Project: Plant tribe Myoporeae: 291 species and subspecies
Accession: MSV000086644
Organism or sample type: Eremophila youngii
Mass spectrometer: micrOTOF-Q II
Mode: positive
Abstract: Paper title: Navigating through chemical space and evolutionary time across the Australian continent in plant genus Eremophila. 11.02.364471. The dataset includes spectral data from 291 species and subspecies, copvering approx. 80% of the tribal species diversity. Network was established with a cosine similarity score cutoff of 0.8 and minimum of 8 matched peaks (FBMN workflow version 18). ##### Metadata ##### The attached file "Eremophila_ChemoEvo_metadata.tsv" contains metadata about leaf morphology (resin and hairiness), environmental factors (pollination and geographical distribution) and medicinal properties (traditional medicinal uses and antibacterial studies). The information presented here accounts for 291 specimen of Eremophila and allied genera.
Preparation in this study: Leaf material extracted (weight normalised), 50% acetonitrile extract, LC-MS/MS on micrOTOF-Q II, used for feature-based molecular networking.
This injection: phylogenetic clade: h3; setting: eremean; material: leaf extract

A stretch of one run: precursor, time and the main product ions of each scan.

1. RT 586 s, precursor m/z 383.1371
133.0669 / 0.05
137.0605 / 0.63
138.0624 / 0.06
151.0759 / 1.00
152.0780 / 0.06
161.0614 / 0.20
165.0547 / 0.24
189.0906 / 0.12
199.0766 / 0.16
203.0824 / 0.06
219.1028 / 0.06
231.0812 / 0.09
259.0779 / 0.15
260.0838 / 0.10
263.1074 / 0.13
264.1085 / 0.05
276.0810 / 0.08
291.1005 / 0.47
292.1086 / 0.17
308.1103 / 0.05
323.1230 / 0.07
355.1520 / 0.12

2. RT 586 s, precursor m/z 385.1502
137.0607 / 0.18
138.0638 / 0.05
151.0754 / 1.00
152.0797 / 0.07
161.0593 / 0.08
165.0557 / 0.22
166.0595 / 0.04
189.0903 / 0.10
199.0751 / 0.06
259.0759 / 0.05
260.0765 / 0.05
263.1013 / 0.04
291.1029 / 0.12
292.1056 / 0.12
355.1527 / 0.04

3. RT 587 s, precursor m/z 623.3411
151.0758 / 0.03
247.0967 / 1.00
248.1009 / 0.15
265.1048 / 0.15

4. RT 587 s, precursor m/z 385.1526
137.0597 / 0.16
151.0755 / 1.00
152.0777 / 0.10
161.0587 / 0.06
162.0638 / 0.03
165.0544 / 0.22
189.0905 / 0.06
199.0773 / 0.05
219.1013 / 0.04
260.0796 / 0.04
291.1019 / 0.10
292.1055 / 0.09
293.1063 / 0.03
355.1526 / 0.07

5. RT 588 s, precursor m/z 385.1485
137.0599 / 0.17
151.0758 / 1.00
152.0775 / 0.10
161.0597 / 0.05
165.0546 / 0.32
189.0902 / 0.07
219.1009 / 0.04
231.0790 / 0.03
259.0790 / 0.04
260.0786 / 0.05
291.1037 / 0.13
292.1055 / 0.07
355.1535 / 0.07

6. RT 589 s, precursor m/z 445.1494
105.0322 / 0.14
110.1052 / 0.07
133.0700 / 0.07
137.0600 / 0.77
138.0613 / 0.08
161.0590 / 0.68
162.0610 / 0.09
199.0735 / 0.19
203.1720 / 0.08
231.0814 / 0.10
232.0881 / 0.06
260.0850 / 0.15
263.1042 / 0.14
276.0719 / 0.08
276.1057 / 0.09
277.0815 / 0.06
291.1026 / 1.00
292.1091 / 0.29
293.1071 / 0.05
295.1304 / 0.07
323.1342 / 0.31
324.1269 / 0.07

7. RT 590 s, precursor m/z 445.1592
105.0331 / 0.09
133.0648 / 0.06
137.0611 / 0.79
139.0477 / 0.05
161.0580 / 0.33
161.1271 / 0.07
162.0687 / 0.09
199.0782 / 0.12
203.0934 / 0.05
231.0868 / 0.08
232.0831 / 0.07
233.0894 / 0.07
259.0851 / 0.07
260.0798 / 0.12
261.0699 / 0.05
263.1055 / 0.15
276.0763 / 0.06
291.1015 / 1.00
292.1090 / 0.19
295.1285 / 0.09
323.1257 / 0.28
324.1393 / 0.07

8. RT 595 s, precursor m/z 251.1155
159.0785 / 0.14
160.0899 / 0.12
171.0773 / 0.10
172.0872 / 0.54
173.0586 / 0.21
173.0933 / 0.15
174.1035 / 0.23
175.0723 / 0.09
176.0836 / 0.14
184.0886 / 0.18
188.0834 / 1.00
189.0898 / 0.23
190.0956 / 0.20
200.0842 / 0.15
202.0985 / 0.16
203.1091 / 0.90
204.1067 / 0.15
205.1233 / 0.24
215.1064 / 0.44
216.1095 / 0.13
233.1186 / 0.43
234.1175 / 0.10

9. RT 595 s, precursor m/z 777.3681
233.1172 / 1.00
234.1202 / 0.17
251.1273 / 0.42
252.1316 / 0.06

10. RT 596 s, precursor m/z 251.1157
151.0758 / 0.08
157.0648 / 0.07
158.0707 / 0.08
159.0785 / 0.14
162.0665 / 0.07
171.0780 / 0.11
172.0877 / 0.37
173.0593 / 0.13
173.0923 / 0.12
174.1048 / 0.22
177.0917 / 0.09
184.0870 / 0.20
188.0841 / 1.00
189.0891 / 0.24
190.0967 / 0.10
200.0843 / 0.14
202.0995 / 0.14
203.1080 / 0.75
204.1099 / 0.13
205.1236 / 0.14
215.1076 / 0.36
233.1173 / 0.31

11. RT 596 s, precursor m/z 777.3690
233.1172 / 1.00
234.1203 / 0.13
251.1286 / 0.40
252.1326 / 0.05

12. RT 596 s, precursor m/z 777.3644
233.1173 / 1.00
234.1204 / 0.15
251.1282 / 0.40
252.1293 / 0.06

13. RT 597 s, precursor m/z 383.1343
136.0475 / 0.06
137.0592 / 0.14
151.0758 / 1.00
152.0788 / 0.11
161.0542 / 0.05
163.0989 / 0.03
165.0554 / 0.61
166.0600 / 0.07
186.0590 / 0.05
189.0914 / 0.05
190.1670 / 0.04
217.0907 / 0.08
259.0762 / 0.04
260.0759 / 0.04
263.1079 / 0.04
291.0977 / 0.08
291.1318 / 0.08
292.0982 / 0.04
306.1203 / 0.04
355.1470 / 0.06

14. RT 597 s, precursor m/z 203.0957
67.0542 / 0.42
69.0687 / 0.11
79.0544 / 0.21
81.0689 / 0.58
91.0557 / 0.43
93.0697 / 0.33
95.0860 / 0.69
105.0705 / 1.00
107.0865 / 0.29
109.1023 / 0.37
119.0856 / 0.69
120.0886 / 0.11
121.1016 / 0.19
123.1171 / 0.10
131.0843 / 0.11
133.1013 / 0.24
134.1087 / 0.09
145.1014 / 0.13
147.1157 / 0.49
148.1201 / 0.10
161.1302 / 0.11
188.0837 / 0.10

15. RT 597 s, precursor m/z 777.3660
233.1172 / 1.00
234.1202 / 0.13
251.1280 / 0.39
252.1305 / 0.05

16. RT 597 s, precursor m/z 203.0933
67.0537 / 0.41
69.0694 / 0.12
77.0383 / 0.08
79.0545 / 0.21
81.0716 / 0.36
91.0543 / 0.56
93.0700 / 0.43
95.0860 / 0.54
105.0695 / 1.00
106.0761 / 0.08
107.0855 / 0.41
109.1028 / 0.33
117.0684 / 0.08
119.0851 / 0.81
121.1019 / 0.18
123.1169 / 0.15
133.1017 / 0.39
145.1043 / 0.11
147.1182 / 0.43
148.1207 / 0.10
161.1309 / 0.16
188.0838 / 0.19

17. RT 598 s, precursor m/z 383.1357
65.0463 / 0.06
135.0488 / 0.07
137.0578 / 0.09
151.0769 / 1.00
162.1679 / 0.05
165.0557 / 0.75
189.0899 / 0.12
217.0863 / 0.18
259.0551 / 0.08
291.0954 / 0.13
355.1553 / 0.07
355.1876 / 0.08

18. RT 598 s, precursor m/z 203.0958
67.0558 / 0.20
69.0687 / 0.15
77.0367 / 0.13
79.0541 / 0.26
81.0691 / 0.42
91.0546 / 0.61
93.0695 / 0.28
94.0727 / 0.07
95.0870 / 0.48
105.0700 / 1.00
106.0729 / 0.07
107.0832 / 0.31
109.1003 / 0.43
119.0853 / 0.71
121.1019 / 0.22
123.1165 / 0.09
131.0879 / 0.07
133.1019 / 0.32
145.1004 / 0.12
147.1179 / 0.35
148.1209 / 0.09
188.0800 / 0.11

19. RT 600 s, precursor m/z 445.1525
105.0329 / 0.11
133.0709 / 0.04
137.0593 / 0.79
138.0599 / 0.08
161.0596 / 0.54
162.0607 / 0.07
199.0761 / 0.17
231.0800 / 0.06
232.0924 / 0.03
259.0757 / 0.15
260.0882 / 0.11
261.0895 / 0.03
263.1064 / 0.14
264.1087 / 0.04
276.0811 / 0.04
277.1104 / 0.04
291.1021 / 1.00
292.1047 / 0.26
293.1112 / 0.06
295.1255 / 0.04
323.1258 / 0.23
324.1266 / 0.08

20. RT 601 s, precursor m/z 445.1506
105.0329 / 0.10
137.0600 / 0.75
138.0616 / 0.06
161.0603 / 0.44
162.0668 / 0.05
199.0766 / 0.19
231.0798 / 0.08
232.0853 / 0.05
259.0773 / 0.12
260.0825 / 0.10
263.1110 / 0.11
264.1156 / 0.04
276.0818 / 0.05
291.1003 / 1.00
292.1076 / 0.26
293.1128 / 0.03
295.1369 / 0.04
308.1000 / 0.04
323.1288 / 0.28
324.1293 / 0.06

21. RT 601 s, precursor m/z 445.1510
105.0356 / 0.11
133.0635 / 0.04
137.0592 / 0.80
138.0667 / 0.09
161.0597 / 0.50
162.0679 / 0.05
199.0735 / 0.20
200.0773 / 0.04
231.0820 / 0.06
232.0852 / 0.04
259.0757 / 0.16
260.0840 / 0.09
263.1068 / 0.14
276.0751 / 0.06
291.1018 / 1.00
291.1967 / 0.03
292.1063 / 0.29
293.1082 / 0.08
295.1340 / 0.07
308.1096 / 0.04
323.1267 / 0.34
324.1304 / 0.09

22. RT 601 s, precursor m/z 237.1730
79.0516 / 0.10
93.0697 / 0.15
97.0635 / 0.17
105.0709 / 0.21
107.0860 / 0.20
109.1005 / 0.25
111.0807 / 0.80
119.0854 / 0.23
121.1016 / 0.13
135.0810 / 0.14
135.1204 / 0.14
145.0990 / 0.13
147.1141 / 0.18
159.1162 / 0.12
161.0992 / 0.11
161.1329 / 0.09
163.1135 / 0.37
189.1284 / 0.44
204.1508 / 1.00
205.1562 / 0.12
219.1747 / 0.98
220.1779 / 0.26

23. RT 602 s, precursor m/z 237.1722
81.0689 / 0.13
83.0847 / 0.14
93.0692 / 0.19
97.0648 / 0.26
105.0736 / 0.12
107.0867 / 0.10
109.1030 / 0.21
111.0801 / 0.90
112.0887 / 0.10
121.0987 / 0.14
123.1125 / 0.09
135.0808 / 0.18
135.1191 / 0.12
147.1161 / 0.20
159.1181 / 0.21
163.1122 / 0.17
164.1201 / 0.09
189.1299 / 0.24
204.1506 / 0.79
205.1538 / 0.10
219.1770 / 1.00
220.1798 / 0.25

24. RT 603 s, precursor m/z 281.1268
159.0835 / 0.12
172.0926 / 0.10
173.0627 / 0.10
173.0982 / 0.15
187.0730 / 0.16
188.0881 / 0.16
189.0911 / 0.20
202.1008 / 1.00
203.0718 / 0.26
203.1018 / 0.22
204.1117 / 0.31
205.1033 / 0.11
214.1003 / 0.23
216.0717 / 0.10
217.0858 / 0.17
218.0930 / 0.49
219.0979 / 0.17
220.1156 / 0.11
233.1159 / 0.31
245.1143 / 0.19
263.1282 / 1.00
264.1337 / 0.10

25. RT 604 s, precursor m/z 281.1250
187.0763 / 0.15
189.0922 / 0.26
190.0930 / 0.10
199.0734 / 0.17
202.0999 / 0.79
203.0720 / 0.22
203.1023 / 0.32
204.1153 / 0.39
205.0938 / 0.10
214.0978 / 0.17
215.0704 / 0.17
217.0857 / 0.18
218.0937 / 0.53
219.1040 / 0.11
230.0891 / 0.10
232.1103 / 0.24
233.1175 / 0.36
235.1301 / 0.10
245.1173 / 0.17
248.1040 / 0.09
263.1280 / 1.00
264.1271 / 0.09

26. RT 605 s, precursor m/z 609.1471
103.0528 / 0.11
131.0498 / 1.00
132.0513 / 0.06
149.0579 / 0.13
233.1215 / 0.22
251.1178 / 0.09
275.0892 / 0.14
276.1890 / 0.05
293.1050 / 0.11
293.1803 / 0.06
317.0640 / 0.57
318.0747 / 0.14

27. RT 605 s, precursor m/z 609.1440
103.0531 / 0.08
131.0485 / 1.00
132.0483 / 0.08
145.0445 / 0.04
149.0615 / 0.10
233.1150 / 0.08
234.1287 / 0.04
275.0934 / 0.13
276.0989 / 0.04
293.1033 / 0.08
307.2851 / 0.04
317.0623 / 0.41
318.0672 / 0.09
395.1702 / 0.03
532.1818 / 0.03

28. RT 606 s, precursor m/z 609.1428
103.0549 / 0.06
127.0393 / 0.04
131.0487 / 1.00
132.0533 / 0.13
145.0569 / 0.05
149.0678 / 0.12
233.1102 / 0.09
275.0933 / 0.18
276.0817 / 0.04
293.1063 / 0.07
317.0638 / 0.58
318.0746 / 0.14

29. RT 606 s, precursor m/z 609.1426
103.0551 / 0.03
127.0385 / 0.04
131.0493 / 1.00
132.0569 / 0.13
149.0590 / 0.20
149.1114 / 0.07
150.0609 / 0.04
233.1156 / 0.11
251.1315 / 0.04
275.0973 / 0.07
293.0949 / 0.10
296.2608 / 0.04
317.0633 / 0.34
318.0681 / 0.11

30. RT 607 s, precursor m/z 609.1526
85.0290 / 0.08
97.0300 / 0.05
103.0538 / 0.08
109.0244 / 0.09
131.0501 / 1.00
132.0516 / 0.14
149.0563 / 0.17
164.1217 / 0.05
233.1143 / 0.16
275.0875 / 0.20
276.0909 / 0.05
293.0996 / 0.11
293.1267 / 0.13
311.2090 / 0.05
317.0708 / 0.36
318.0611 / 0.14
497.3264 / 0.05

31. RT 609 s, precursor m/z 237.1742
67.0556 / 0.15
69.0304 / 0.16
81.0697 / 0.19
93.0680 / 0.17
97.0640 / 0.33
105.0705 / 0.18
107.0845 / 0.17
109.1031 / 0.24
111.0799 / 0.76
119.0835 / 0.29
121.1003 / 0.17
133.1032 / 0.16
135.0788 / 0.22
135.1187 / 0.15
147.1197 / 0.26
161.1334 / 0.21
163.1100 / 0.25
189.1287 / 0.32
204.1492 / 0.79
205.1566 / 0.21
219.1732 / 1.00
220.1767 / 0.15

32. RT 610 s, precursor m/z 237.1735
69.0331 / 0.10
93.0702 / 0.13
97.0658 / 0.17
105.0708 / 0.21
107.0864 / 0.14
109.1003 / 0.22
111.0803 / 0.65
117.0696 / 0.12
119.0846 / 0.28
121.0999 / 0.19
123.0773 / 0.11
135.0811 / 0.15
135.1176 / 0.18
145.1047 / 0.19
147.1145 / 0.19
159.1181 / 0.13
161.1325 / 0.28
163.1124 / 0.22
189.1275 / 0.35
204.1532 / 0.76
219.1732 / 1.00
220.1780 / 0.26

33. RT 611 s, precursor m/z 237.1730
81.0697 / 0.17
93.0709 / 0.26
97.0661 / 0.26
105.0691 / 0.24
107.0842 / 0.25
109.1021 / 0.30
111.0794 / 0.73
117.0712 / 0.16
119.0858 / 0.37
121.1019 / 0.33
123.1165 / 0.19
133.1002 / 0.19
135.0794 / 0.24
135.1154 / 0.22
145.1010 / 0.18
159.1171 / 0.17
161.1331 / 0.52
163.1114 / 0.25
189.1284 / 0.43
204.1507 / 0.87
219.1755 / 1.00
220.1764 / 0.21

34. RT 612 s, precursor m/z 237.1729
81.0689 / 0.13
93.0698 / 0.18
97.0659 / 0.19
105.0704 / 0.27
107.0854 / 0.22
109.1002 / 0.24
111.0810 / 0.48
117.0693 / 0.13
119.0847 / 0.33
121.1029 / 0.22
123.1165 / 0.13
135.0820 / 0.27
135.1160 / 0.18
145.1000 / 0.16
147.1167 / 0.15
159.1143 / 0.22
161.1331 / 0.54
163.1124 / 0.27
189.1260 / 0.31
204.1521 / 0.67
219.1740 / 1.00
220.1774 / 0.13

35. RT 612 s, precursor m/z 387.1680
121.0758 / 0.06
137.0703 / 0.03
139.0765 / 0.09
151.0759 / 0.47
152.0803 / 0.08
165.0540 / 1.00
166.0575 / 0.09
167.0647 / 0.11
172.0847 / 0.06
177.0919 / 0.16
188.0850 / 0.09
189.0908 / 0.07
193.0903 / 0.04
203.1063 / 0.48
203.1781 / 0.04
204.1086 / 0.07
231.1008 / 0.14
319.1446 / 0.04
320.1443 / 0.21
321.1464 / 0.05
351.2050 / 0.05
369.1686 / 0.14

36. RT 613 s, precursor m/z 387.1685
137.0590 / 0.05
139.0772 / 0.09
146.0754 / 0.05
151.0759 / 0.61
152.0806 / 0.08
165.0548 / 1.00
166.0610 / 0.08
167.0710 / 0.06
172.0912 / 0.07
175.0732 / 0.07
177.0887 / 0.20
188.0827 / 0.11
193.0846 / 0.07
203.1076 / 0.48
204.1116 / 0.08
205.0850 / 0.07
231.0988 / 0.16
289.1203 / 0.04
320.1423 / 0.17
336.1396 / 0.05
351.1560 / 0.05
369.1729 / 0.09

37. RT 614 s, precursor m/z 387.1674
121.0676 / 0.04
139.0784 / 0.08
146.0732 / 0.04
151.0769 / 0.55
152.0803 / 0.07
165.0553 / 1.00
166.0573 / 0.11
167.0683 / 0.06
175.0742 / 0.05
177.0921 / 0.15
188.0831 / 0.08
191.1053 / 0.05
193.0840 / 0.04
203.1074 / 0.35
204.1102 / 0.05
231.1022 / 0.09
305.1191 / 0.05
306.1320 / 0.05
320.1398 / 0.14
321.1414 / 0.05
351.1652 / 0.05
369.1798 / 0.06

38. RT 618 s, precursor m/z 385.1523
117.0757 / 0.06
136.0652 / 0.05
137.0529 / 0.05
139.0804 / 0.05
151.0769 / 0.31
165.0555 / 1.00
166.0579 / 0.19
167.0697 / 0.10
171.1100 / 0.06
177.0956 / 0.11
188.0871 / 0.04
203.1084 / 0.13
205.0846 / 0.05
231.1031 / 0.12
297.1135 / 0.04
320.1387 / 0.12
351.1519 / 0.08
367.1519 / 0.13
369.1759 / 0.05

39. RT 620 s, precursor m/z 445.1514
105.0342 / 0.11
109.0665 / 0.04
133.0632 / 0.04
137.0599 / 0.76
138.0618 / 0.07
161.0598 / 0.54
162.0670 / 0.07
199.0746 / 0.23
231.0857 / 0.09
232.0942 / 0.05
259.0792 / 0.11
259.1115 / 0.09
260.0792 / 0.07
261.0828 / 0.06
263.1077 / 0.23
276.0800 / 0.06
291.1009 / 1.00
292.1054 / 0.24
293.1055 / 0.04
295.1327 / 0.05
323.1268 / 0.43
324.1302 / 0.05

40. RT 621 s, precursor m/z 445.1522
105.0341 / 0.10
137.0597 / 0.74
138.0641 / 0.06
161.0590 / 0.44
162.0706 / 0.04
199.0755 / 0.22
200.0769 / 0.04
231.0840 / 0.05
259.0753 / 0.13
260.0825 / 0.09
261.0907 / 0.03
263.1108 / 0.12
264.1069 / 0.03
291.1013 / 1.00
292.1065 / 0.24
293.1115 / 0.04
295.1338 / 0.06
308.1070 / 0.03
323.1269 / 0.30
324.1285 / 0.06

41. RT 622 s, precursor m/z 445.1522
105.0346 / 0.08
133.0639 / 0.05
137.0599 / 0.68
138.0648 / 0.06
161.0600 / 0.41
162.0634 / 0.06
199.0758 / 0.20
231.0820 / 0.08
259.0786 / 0.12
260.0801 / 0.11
263.1076 / 0.13
276.0806 / 0.05
291.1017 / 1.00
292.1070 / 0.25
295.1357 / 0.05
308.1033 / 0.04
323.1289 / 0.29
324.1284 / 0.07

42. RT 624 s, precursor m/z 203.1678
67.0530 / 0.27
69.0686 / 0.26
77.0384 / 0.17
79.0549 / 0.28
81.0699 / 0.55
91.0544 / 0.58
93.0708 / 0.41
95.0853 / 0.66
105.0697 / 0.95
107.0858 / 0.33
109.1028 / 0.56
117.0685 / 0.14
119.0855 / 1.00
121.1022 / 0.24
123.1156 / 0.19
131.0883 / 0.13
133.1010 / 0.43
145.0998 / 0.15
146.0984 / 0.11
147.1183 / 0.61
148.1180 / 0.14
161.1332 / 0.19

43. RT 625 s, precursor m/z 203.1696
67.0544 / 0.26
69.0706 / 0.14
77.0392 / 0.13
79.0539 / 0.30
81.0701 / 0.58
83.0835 / 0.12
91.0545 / 0.55
93.0703 / 0.44
95.0877 / 0.40
105.0706 / 0.80
106.0693 / 0.09
107.0858 / 0.36
109.1000 / 0.41
119.0853 / 1.00
120.0960 / 0.19
121.1030 / 0.27
123.1180 / 0.17
131.0830 / 0.10
133.1012 / 0.34
145.0995 / 0.11
147.1180 / 0.44
161.1300 / 0.14

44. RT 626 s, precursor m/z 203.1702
67.0544 / 0.34
69.0685 / 0.14
77.0404 / 0.18
79.0540 / 0.21
81.0700 / 0.48
91.0544 / 0.56
93.0706 / 0.49
95.0857 / 1.00
105.0694 / 0.73
107.0866 / 0.41
109.1012 / 0.53
117.0710 / 0.11
119.0874 / 0.72
120.0891 / 0.10
121.1011 / 0.37
123.1154 / 0.16
131.0840 / 0.10
133.1018 / 0.37
145.1024 / 0.12
147.1181 / 0.48
148.1258 / 0.11
149.1337 / 0.09

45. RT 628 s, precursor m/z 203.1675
67.0527 / 0.44
69.0705 / 0.14
79.0539 / 0.26
81.0693 / 0.55
91.0542 / 0.50
93.0707 / 0.41
95.0845 / 0.90
105.0705 / 1.00
106.0738 / 0.17
107.0845 / 0.37
109.1027 / 0.44
119.0858 / 0.62
120.0893 / 0.16
121.0999 / 0.17
123.1161 / 0.22
131.0837 / 0.11
133.1026 / 0.28
145.1031 / 0.21
147.1157 / 0.62
160.1216 / 0.11
161.1304 / 0.14
173.1323 / 0.13

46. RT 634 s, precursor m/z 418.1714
151.0784 / 0.17
152.0783 / 0.04
165.0553 / 1.00
166.0572 / 0.11
167.0710 / 0.08
205.0870 / 0.04
217.0866 / 0.09
245.0802 / 0.04
263.0876 / 0.05
365.1262 / 0.04
383.1511 / 0.15
384.1425 / 0.05

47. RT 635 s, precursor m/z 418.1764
151.0732 / 0.21
165.0542 / 1.00
166.0549 / 0.09
167.0687 / 0.05
205.0858 / 0.03
217.1010 / 0.05
233.0854 / 0.04
245.0833 / 0.05
263.0922 / 0.05
365.1439 / 0.03
383.1471 / 0.13
384.1624 / 0.04

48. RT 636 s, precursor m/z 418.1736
151.0778 / 0.12
165.0549 / 1.00
166.0598 / 0.11
167.0665 / 0.03
217.0799 / 0.05
245.0782 / 0.03
263.0989 / 0.03
365.1331 / 0.03
383.1466 / 0.12

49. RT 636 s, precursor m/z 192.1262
71.0853 / 0.04
77.0389 / 0.06
79.0534 / 0.52
104.0521 / 0.04
105.0328 / 1.00
106.0365 / 0.15
122.0604 / 0.37

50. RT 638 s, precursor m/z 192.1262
77.0381 / 0.22
79.0542 / 0.55
80.0567 / 0.07
95.0513 / 0.05
103.0573 / 0.05
104.0494 / 0.04
105.0341 / 1.00
106.0360 / 0.05
122.0601 / 0.57

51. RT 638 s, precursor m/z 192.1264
71.0897 / 0.07
77.0398 / 0.20
79.0541 / 0.47
95.0490 / 0.05
105.0342 / 1.00
106.0354 / 0.06
122.0607 / 0.39
123.0636 / 0.05

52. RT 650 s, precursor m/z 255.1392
69.0692 / 0.25
79.0584 / 0.21
81.0700 / 0.46
91.0545 / 0.30
93.0682 / 0.25
95.0841 / 0.36
105.0704 / 0.30
107.0831 / 0.58
109.1014 / 0.28
117.0675 / 0.22
119.0854 / 0.36
121.1000 / 0.16
123.1141 / 0.27
131.0848 / 0.66
133.0998 / 0.15
135.1204 / 0.14
145.1006 / 1.00
159.1163 / 0.39
161.1317 / 0.12
167.0604 / 0.16
181.0774 / 0.17
201.1652 / 0.35

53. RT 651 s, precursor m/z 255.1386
69.0692 / 0.25
79.0546 / 0.20
81.0710 / 0.23
91.0547 / 0.16
93.0689 / 0.41
95.0840 / 0.33
105.0688 / 0.37
107.0873 / 0.48
109.1022 / 0.33
117.0682 / 0.32
119.0888 / 0.22
121.1022 / 0.37
123.1158 / 0.40
131.0849 / 0.58
133.1008 / 0.26
135.1153 / 0.13
145.1010 / 1.00
159.1195 / 0.42
161.1321 / 0.18
175.1450 / 0.14
181.0773 / 0.20
201.1642 / 0.59

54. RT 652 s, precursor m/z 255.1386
67.0531 / 0.18
69.0695 / 0.18
81.0700 / 0.36
91.0544 / 0.20
93.0701 / 0.45
95.0855 / 0.30
105.0705 / 0.45
107.0852 / 0.35
109.1010 / 0.29
117.0685 / 0.17
119.0865 / 0.26
121.1003 / 0.31
123.1163 / 0.26
131.0859 / 0.49
133.1060 / 0.12
135.1147 / 0.20
145.1010 / 1.00
159.1154 / 0.42
161.1289 / 0.17
167.0612 / 0.15
181.0797 / 0.14
201.1640 / 0.33

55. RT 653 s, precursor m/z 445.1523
94.0463 / 0.03
105.0330 / 0.14
122.0387 / 0.05
133.0665 / 0.05
137.0596 / 0.92
138.0630 / 0.10
161.0600 / 0.48
162.0634 / 0.05
199.0761 / 0.23
200.0765 / 0.04
231.0778 / 0.06
259.0786 / 0.14
260.0772 / 0.11
263.1031 / 0.19
264.1068 / 0.04
276.0803 / 0.04
291.1030 / 1.00
292.1063 / 0.35
293.1097 / 0.06
295.1336 / 0.05
323.1264 / 0.33
324.1316 / 0.07

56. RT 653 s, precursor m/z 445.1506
105.0330 / 0.06
137.0600 / 0.82
138.0626 / 0.10
161.0589 / 0.47
162.0666 / 0.05
199.0760 / 0.23
200.0772 / 0.04
231.0808 / 0.08
259.0743 / 0.14
260.0824 / 0.10
263.1042 / 0.13
276.0749 / 0.06
291.1006 / 1.00
292.1053 / 0.24
293.1109 / 0.03
295.1283 / 0.03
308.1030 / 0.03
323.1275 / 0.35
324.1300 / 0.06

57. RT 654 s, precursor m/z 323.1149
115.0521 / 0.07
123.1191 / 0.06
133.0651 / 0.11
137.0593 / 0.28
146.0398 / 0.06
161.0598 / 0.38
162.0615 / 0.09
199.0751 / 0.06
203.0811 / 0.09
231.0843 / 0.33
232.0877 / 0.19
235.1090 / 0.09
248.0797 / 0.11
259.0795 / 0.24
260.0822 / 0.38
263.1087 / 0.25
264.1124 / 0.07
276.0701 / 0.15
277.0756 / 0.11
291.1047 / 1.00
292.1028 / 0.28
308.1017 / 0.07

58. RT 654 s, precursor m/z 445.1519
105.0340 / 0.08
133.0638 / 0.04
137.0594 / 0.74
138.0641 / 0.07
161.0596 / 0.40
162.0642 / 0.05
199.0756 / 0.20
231.0841 / 0.06
259.0761 / 0.10
260.0843 / 0.07
263.1054 / 0.11
264.1125 / 0.04
276.0807 / 0.05
291.1018 / 1.00
292.1049 / 0.25
293.1087 / 0.03
295.1313 / 0.04
308.1097 / 0.04
323.1285 / 0.26
324.1279 / 0.07

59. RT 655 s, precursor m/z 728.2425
137.0584 / 0.12
138.0676 / 0.05
161.0645 / 0.07
291.1067 / 0.23
292.1044 / 0.06
323.1262 / 1.00
324.1278 / 0.18
353.1680 / 0.05
445.1682 / 0.16
446.1788 / 0.08

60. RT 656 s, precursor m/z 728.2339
137.0620 / 0.10
161.0560 / 0.13
199.0747 / 0.09
269.2422 / 0.05
291.1030 / 0.19
292.0984 / 0.06
323.1277 / 1.00
324.1319 / 0.17
324.1859 / 0.05
325.1313 / 0.06
445.1608 / 0.15
445.2335 / 0.06

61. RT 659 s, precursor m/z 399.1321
137.0602 / 0.56
138.0612 / 0.09
161.0579 / 0.25
165.0551 / 0.18
215.0691 / 0.18
219.0890 / 0.09
247.0724 / 0.13
261.0952 / 0.22
264.0786 / 0.16
265.0803 / 0.09
274.0690 / 0.09
275.0710 / 0.14
279.0995 / 0.33
289.0952 / 0.36
290.0880 / 0.25
295.0999 / 0.08
306.0898 / 0.18
307.0966 / 1.00
308.1030 / 0.26
321.1075 / 0.43
322.1151 / 0.11
339.1123 / 0.14

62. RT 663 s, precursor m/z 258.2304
67.0550 / 0.05
71.0491 / 0.05
82.0840 / 0.04
93.0731 / 0.05
95.0860 / 0.21
97.1032 / 0.09
107.0853 / 0.16
109.1016 / 0.20
110.1033 / 0.05
121.0997 / 0.13
123.1160 / 1.00
124.1190 / 0.18
135.1163 / 0.41
136.1226 / 0.06
149.1325 / 0.64
150.1326 / 0.10
163.1487 / 0.06
205.1976 / 0.44
206.1938 / 0.08

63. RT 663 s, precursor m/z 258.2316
67.0545 / 0.06
81.0707 / 0.07
93.0700 / 0.10
95.0862 / 0.17
97.1010 / 0.07
107.0850 / 0.05
109.1016 / 0.32
121.0980 / 0.09
123.1167 / 1.00
124.1200 / 0.07
135.1169 / 0.41
149.1317 / 0.82
150.1390 / 0.09
163.1427 / 0.05
205.1926 / 0.62
206.1953 / 0.09
